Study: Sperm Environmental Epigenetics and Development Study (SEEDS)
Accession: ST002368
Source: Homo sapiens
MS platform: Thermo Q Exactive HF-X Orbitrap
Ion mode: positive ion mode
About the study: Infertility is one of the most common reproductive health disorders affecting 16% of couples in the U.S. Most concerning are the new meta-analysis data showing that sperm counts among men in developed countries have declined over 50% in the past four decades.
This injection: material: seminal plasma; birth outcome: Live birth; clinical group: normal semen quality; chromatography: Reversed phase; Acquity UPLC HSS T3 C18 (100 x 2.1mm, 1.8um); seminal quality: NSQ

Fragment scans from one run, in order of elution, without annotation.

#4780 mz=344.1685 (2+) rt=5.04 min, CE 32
ions = {70.065: 34, 72.081: 24, 82.065: 20, 84.044: 78, 98.096: 92, 102.055: 63, 110.058: 48, 110.074: 11, 112.088: 25, 128.071: 35, 130.050: 31, 148.060: 26, 157.108: 15, 181.133: 34, 201.123: 13, 209.129: 66, 227.140: 79, 239.150: 18, 241.129: 16, 270.642: 23, 279.647: 26, 304.161: 14, 344.169: 83, 393.222: 20, 415.196: 20, 433.204: 100, 434.206: 14, 522.265: 13}

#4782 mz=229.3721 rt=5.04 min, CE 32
ions = {70.065: 8, 86.096: 45, 116.071: 100, 117.073: 2}

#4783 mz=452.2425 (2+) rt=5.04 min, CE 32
ions = {70.065: 13, 72.081: 22, 74.060: 38, 84.044: 33, 84.081: 30, 86.096: 21, 102.055: 25, 129.102: 64, 130.050: 12, 140.071: 36, 147.113: 17, 168.066: 22, 185.092: 20, 203.103: 100, 215.139: 17, 226.118: 16, 231.098: 70, 243.135: 15, 244.130: 11, 261.156: 24, 332.196: 29, 360.140: 13, 409.554: 14, 431.264: 18, 446.894: 21, 447.229: 11, 544.346: 15, 673.388: 35}

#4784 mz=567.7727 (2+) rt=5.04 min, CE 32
ions = {84.044: 5, 84.081: 4, 86.096: 4, 102.055: 3, 110.072: 7, 112.087: 3, 125.071: 5, 129.102: 4, 136.076: 3, 143.082: 4, 155.082: 3, 171.077: 3, 173.092: 8, 183.076: 4, 201.088: 4, 474.232: 9, 474.735: 3, 489.240: 15, 489.743: 5, 530.776: 20, 531.272: 8, 536.774: 3, 545.779: 100, 546.280: 44, 558.277: 4, 558.761: 5, 567.772: 8, 873.437: 3}

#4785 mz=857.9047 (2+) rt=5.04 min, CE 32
ions = {119.081: 31, 129.102: 34, 185.092: 10, 186.123: 17, 195.077: 22, 212.103: 12, 213.087: 12, 230.113: 61, 327.130: 7, 344.155: 23, 370.209: 13, 374.238: 11, 558.326: 26, 645.349: 8, 686.330: 16, 743.357: 24, 743.849: 14, 816.408: 11, 848.897: 7, 849.391: 17, 849.879: 10, 857.893: 100, 944.457: 7, 1059.500: 10, 1371.679: 30, 1372.643: 18, 1485.641: 11, 1486.640: 8}

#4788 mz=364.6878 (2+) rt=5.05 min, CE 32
ions = {70.029: 3, 70.065: 100, 86.096: 6, 87.055: 18, 88.039: 11, 112.087: 6, 229.155: 21, 255.109: 3, 282.118: 3, 290.627: 5, 299.141: 3, 308.165: 5, 327.142: 3, 341.686: 5, 342.181: 3, 352.125: 3, 356.177: 3, 369.153: 3, 386.179: 9, 441.183: 4, 455.197: 3, 466.169: 6, 472.229: 5, 483.195: 10, 499.297: 3, 500.220: 27, 501.216: 8, 614.330: 3}

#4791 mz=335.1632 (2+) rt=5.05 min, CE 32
ions = {70.065: 48, 72.045: 19, 74.060: 37, 86.097: 27, 110.072: 100, 118.050: 30, 130.087: 18, 132.102: 43, 144.066: 23, 160.095: 32, 172.121: 22, 173.129: 13, 186.079: 13, 187.073: 13, 187.109: 60, 188.132: 11, 204.087: 27, 205.082: 25, 251.150: 43, 262.648: 11, 275.160: 21, 303.156: 12, 317.211: 17, 320.173: 15, 324.166: 21, 338.186: 14, 437.248: 15, 524.282: 13}

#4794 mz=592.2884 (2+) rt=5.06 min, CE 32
ions = {84.044: 5, 84.081: 5, 86.097: 4, 87.055: 4, 110.071: 48, 127.087: 10, 129.102: 5, 141.102: 14, 169.097: 15, 186.124: 61, 214.119: 22, 225.097: 6, 239.153: 5, 243.108: 8, 313.186: 4, 485.732: 6, 486.258: 6, 539.768: 7, 540.264: 7, 583.288: 9, 583.782: 11, 592.290: 100, 756.362: 14, 757.360: 4, 871.387: 11, 941.473: 5, 970.460: 14, 971.464: 6}

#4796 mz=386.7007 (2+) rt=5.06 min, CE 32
ions = {70.065: 9, 82.066: 3, 84.044: 10, 84.081: 2, 86.097: 8, 102.055: 7, 110.060: 7, 112.087: 7, 112.113: 3, 128.070: 8, 129.103: 3, 166.115: 5, 175.121: 3, 222.656: 9, 227.139: 11, 230.636: 9, 257.119: 3, 286.643: 5, 287.178: 13, 308.164: 41, 308.663: 8, 343.188: 6, 343.692: 2, 356.193: 5, 364.706: 100, 364.812: 3, 365.207: 31, 377.655: 4}

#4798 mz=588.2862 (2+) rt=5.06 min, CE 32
ions = {84.044: 2, 86.096: 1, 102.055: 2, 110.072: 2, 112.087: 2, 115.086: 2, 126.055: 2, 129.066: 2, 147.080: 1, 153.066: 2, 157.060: 1, 166.113: 1, 171.077: 3, 175.120: 2, 181.062: 1, 222.656: 3, 240.098: 1, 271.179: 1, 287.177: 2, 288.204: 1, 522.738: 2, 531.744: 18, 532.244: 8, 556.322: 2, 579.285: 2, 588.287: 100, 685.362: 2, 786.408: 2}

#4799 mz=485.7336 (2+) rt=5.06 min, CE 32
ions = {70.065: 7, 72.081: 39, 84.081: 5, 110.071: 83, 164.119: 5, 187.108: 8, 215.103: 5, 225.097: 5, 239.151: 14, 243.108: 6, 256.177: 6, 312.166: 13, 326.165: 7, 335.168: 6, 369.680: 17, 370.178: 6, 378.685: 44, 379.186: 13, 419.214: 20, 419.716: 6, 433.212: 14, 433.715: 5, 442.218: 6, 476.728: 15, 477.227: 7, 485.733: 100, 514.263: 9, 728.359: 7}

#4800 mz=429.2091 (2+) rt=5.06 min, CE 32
ions = {70.029: 5, 70.065: 100, 84.044: 8, 84.081: 5, 86.097: 7, 87.055: 24, 88.039: 21, 102.055: 10, 110.071: 13, 112.087: 6, 115.088: 5, 157.061: 5, 199.073: 8, 216.097: 15, 226.083: 6, 229.155: 35, 244.094: 8, 255.112: 5, 406.207: 5, 499.298: 5, 515.222: 6, 570.222: 7, 595.216: 7, 612.233: 8, 614.331: 18, 629.268: 17, 630.254: 5, 753.340: 5}

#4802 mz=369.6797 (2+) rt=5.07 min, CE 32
ions = {70.065: 14, 72.081: 15, 84.044: 8, 86.097: 12, 95.060: 35, 109.077: 5, 110.072: 38, 112.087: 8, 136.087: 60, 164.082: 22, 175.120: 11, 185.103: 8, 197.127: 6, 239.151: 64, 240.153: 7, 256.176: 50, 288.204: 6, 291.144: 63, 291.645: 12, 318.162: 7, 339.172: 7, 341.267: 17, 347.686: 100, 348.186: 25, 369.678: 10, 403.232: 6, 418.205: 11, 531.286: 13}

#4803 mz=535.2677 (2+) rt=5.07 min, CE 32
ions = {84.044: 22, 84.081: 31, 86.096: 35, 101.071: 12, 102.055: 10, 110.071: 100, 129.102: 22, 136.075: 9, 147.076: 7, 171.149: 18, 185.164: 12, 187.144: 26, 195.085: 7, 225.098: 8, 226.119: 7, 239.151: 19, 256.176: 9, 378.683: 9, 468.746: 9, 482.745: 7, 486.260: 8, 526.263: 13, 531.268: 7, 535.262: 79, 636.312: 7, 641.972: 8, 756.367: 7, 871.383: 9}

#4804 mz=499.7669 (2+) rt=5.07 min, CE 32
ions = {70.065: 38, 72.080: 7, 84.044: 10, 84.081: 15, 86.096: 17, 110.072: 20, 112.087: 12, 115.086: 6, 116.071: 100, 129.102: 32, 136.075: 5, 145.098: 8, 186.085: 8, 222.122: 5, 226.128: 9, 229.155: 9, 240.135: 10, 271.146: 7, 386.178: 28, 428.238: 15, 433.728: 8, 442.234: 10, 472.227: 24, 483.183: 5, 499.766: 33, 585.284: 6, 883.462: 16, 884.447: 5}

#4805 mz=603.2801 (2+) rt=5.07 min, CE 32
ions = {84.044: 5, 84.081: 6, 86.096: 4, 89.071: 5, 102.055: 2, 110.071: 22, 127.087: 2, 129.102: 9, 136.076: 3, 140.070: 2, 183.077: 4, 186.124: 7, 195.086: 3, 200.104: 6, 214.119: 2, 450.193: 5, 482.233: 4, 491.228: 3, 536.764: 4, 550.761: 6, 551.260: 4, 559.762: 3, 585.279: 3, 593.786: 3, 594.276: 8, 594.772: 6, 595.270: 2, 603.281: 100}

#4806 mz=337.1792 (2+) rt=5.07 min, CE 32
ions = {52.844: 5, 69.070: 7, 70.066: 6, 84.044: 24, 84.081: 36, 86.097: 100, 88.039: 7, 110.072: 15, 129.103: 44, 132.102: 20, 154.050: 22, 214.129: 6, 218.868: 20, 237.090: 8, 258.864: 8, 265.085: 7, 288.143: 14, 293.655: 6, 308.894: 8, 311.151: 7, 319.668: 6, 322.908: 6, 328.188: 20, 328.685: 16, 393.184: 10, 442.280: 10}

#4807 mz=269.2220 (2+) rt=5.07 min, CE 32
ions = {58.066: 28, 81.070: 81, 84.081: 57, 84.578: 12, 86.095: 12, 98.097: 26, 99.080: 53, 104.037: 12, 110.072: 14, 112.112: 72, 129.140: 19, 202.666: 24, 209.079: 49, 210.085: 95, 211.179: 17, 215.774: 13, 221.152: 16, 251.136: 19, 251.206: 16, 251.705: 33, 260.214: 43, 260.710: 67, 261.213: 20, 269.220: 100, 293.221: 22, 302.813: 18, 421.355: 20}

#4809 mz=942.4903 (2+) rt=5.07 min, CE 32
ions = {167.094: 2, 195.088: 2, 239.150: 9, 256.176: 4, 261.158: 2, 266.164: 2, 372.190: 2, 390.198: 1, 518.295: 2, 747.892: 4, 748.372: 2, 803.403: 2, 803.912: 1, 812.427: 3, 812.906: 2, 869.457: 2, 869.942: 2, 878.461: 2, 878.914: 2, 933.486: 4, 933.975: 6, 934.461: 2, 942.484: 100, 981.544: 2, 1009.549: 3, 1229.632: 3, 1338.680: 1, 1366.688: 2}

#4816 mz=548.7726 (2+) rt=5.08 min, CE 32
ions = {87.055: 5, 88.039: 6, 110.071: 30, 127.087: 15, 141.102: 22, 156.077: 35, 169.097: 21, 186.124: 100, 187.108: 5, 214.119: 35, 215.100: 5, 239.150: 8, 241.131: 5, 267.111: 6, 313.186: 5, 335.168: 6, 442.218: 11, 496.754: 4, 532.275: 13, 540.262: 8, 540.763: 4, 548.773: 89, 669.331: 22, 670.335: 6, 784.363: 15, 883.429: 25, 884.430: 10, 941.483: 4}

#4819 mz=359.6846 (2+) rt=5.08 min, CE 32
ions = {72.081: 64, 84.044: 90, 86.096: 34, 101.071: 28, 102.055: 81, 110.072: 21, 130.050: 66, 140.070: 7, 148.061: 100, 156.077: 12, 185.092: 8, 185.165: 33, 195.076: 12, 212.102: 22, 213.087: 13, 213.159: 21, 230.113: 8, 231.099: 10, 241.084: 21, 242.151: 10, 259.091: 11, 277.153: 7, 331.495: 7, 335.172: 18, 341.221: 8, 354.835: 7, 392.683: 15, 442.231: 7}

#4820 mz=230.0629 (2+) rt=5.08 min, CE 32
ions = {70.065: 5, 71.069: 3, 86.096: 45, 87.100: 33, 116.071: 100, 117.074: 78}

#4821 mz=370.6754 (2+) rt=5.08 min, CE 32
ions = {55.054: 8, 72.081: 100, 73.084: 3, 84.044: 6, 86.097: 30, 101.071: 6, 102.056: 4, 110.072: 5, 148.061: 3, 179.043: 3, 185.165: 37, 186.168: 3, 206.101: 4, 213.160: 11, 337.185: 3, 353.150: 3, 370.674: 10, 381.139: 3, 383.192: 4, 399.147: 7, 400.139: 3, 466.228: 3, 510.181: 4, 512.239: 7, 528.192: 32, 529.197: 5, 641.277: 28, 642.270: 7}

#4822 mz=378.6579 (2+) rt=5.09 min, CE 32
ions = {70.065: 6, 72.081: 27, 84.044: 21, 86.097: 4, 100.075: 5, 102.055: 21, 110.071: 33, 120.081: 10, 156.077: 9, 186.124: 7, 226.613: 9, 269.121: 10, 291.134: 22, 291.634: 5, 305.131: 6, 314.136: 19, 340.159: 5, 344.149: 5, 355.656: 9, 356.646: 6, 361.163: 5, 369.651: 10, 370.146: 8, 372.831: 5, 373.158: 4, 378.659: 100, 454.199: 5, 466.174: 5}

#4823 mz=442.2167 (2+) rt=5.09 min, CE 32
ions = {70.065: 4, 72.081: 60, 110.071: 53, 112.087: 4, 156.077: 46, 169.097: 4, 187.108: 10, 215.102: 7, 239.150: 10, 241.130: 4, 249.097: 4, 256.178: 3, 267.108: 5, 280.090: 6, 285.119: 3, 312.167: 4, 335.169: 64, 335.670: 17, 392.683: 6, 419.214: 6, 433.210: 5, 442.217: 100, 486.266: 8, 514.261: 7, 532.273: 4, 669.330: 4, 728.358: 5, 784.364: 4}

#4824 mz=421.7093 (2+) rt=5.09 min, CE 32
ions = {70.065: 62, 84.044: 61, 87.055: 16, 88.039: 7, 123.044: 5, 129.066: 83, 136.076: 56, 137.078: 4, 165.055: 40, 182.081: 100, 183.085: 7, 184.071: 5, 195.077: 18, 212.065: 4, 212.104: 32, 223.071: 9, 229.154: 20, 240.098: 78, 241.100: 7, 247.108: 14, 293.112: 24, 358.141: 5, 404.145: 10, 404.682: 4, 413.195: 4, 580.217: 4, 597.242: 6, 614.280: 13}

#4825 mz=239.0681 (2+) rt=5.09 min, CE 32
ions = {70.064: 6, 84.044: 52, 89.059: 6, 102.055: 11, 107.049: 100, 129.063: 7, 131.116: 5, 136.074: 16, 164.068: 5, 165.053: 8, 206.956: 5, 207.548: 13, 209.065: 5, 211.025: 6, 213.161: 6, 216.556: 9, 222.163: 13, 224.966: 9, 225.043: 78, 227.022: 22, 230.063: 84, 230.563: 20, 241.038: 31, 259.047: 6, 269.040: 10, 278.044: 21, 296.049: 12, 349.065: 5}

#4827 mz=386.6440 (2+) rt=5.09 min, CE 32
ions = {70.065: 13, 72.081: 63, 84.045: 80, 86.097: 29, 102.055: 99, 110.072: 18, 112.112: 27, 129.103: 12, 130.050: 36, 148.060: 46, 209.129: 15, 227.138: 100, 255.135: 31, 277.106: 24, 290.116: 23, 308.163: 13, 312.626: 31, 313.125: 14, 355.626: 25, 364.619: 45, 364.709: 20, 367.140: 30, 377.641: 18, 386.638: 18, 395.140: 25, 452.151: 20, 470.166: 14, 581.201: 14}

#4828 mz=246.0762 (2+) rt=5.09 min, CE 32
ions = {60.081: 10, 84.044: 2, 85.029: 100, 85.065: 4, 104.428: 2, 144.102: 4, 183.912: 2, 187.097: 35, 225.575: 3, 230.063: 4, 346.668: 2}

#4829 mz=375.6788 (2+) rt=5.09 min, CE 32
ions = {54.007: 4, 70.065: 18, 72.081: 11, 84.044: 9, 92.333: 4, 110.071: 21, 129.066: 6, 136.076: 24, 156.077: 6, 227.121: 4, 252.060: 5, 318.575: 4, 319.134: 13, 319.637: 6, 369.171: 4, 375.680: 100, 657.378: 4, 728.366: 7}
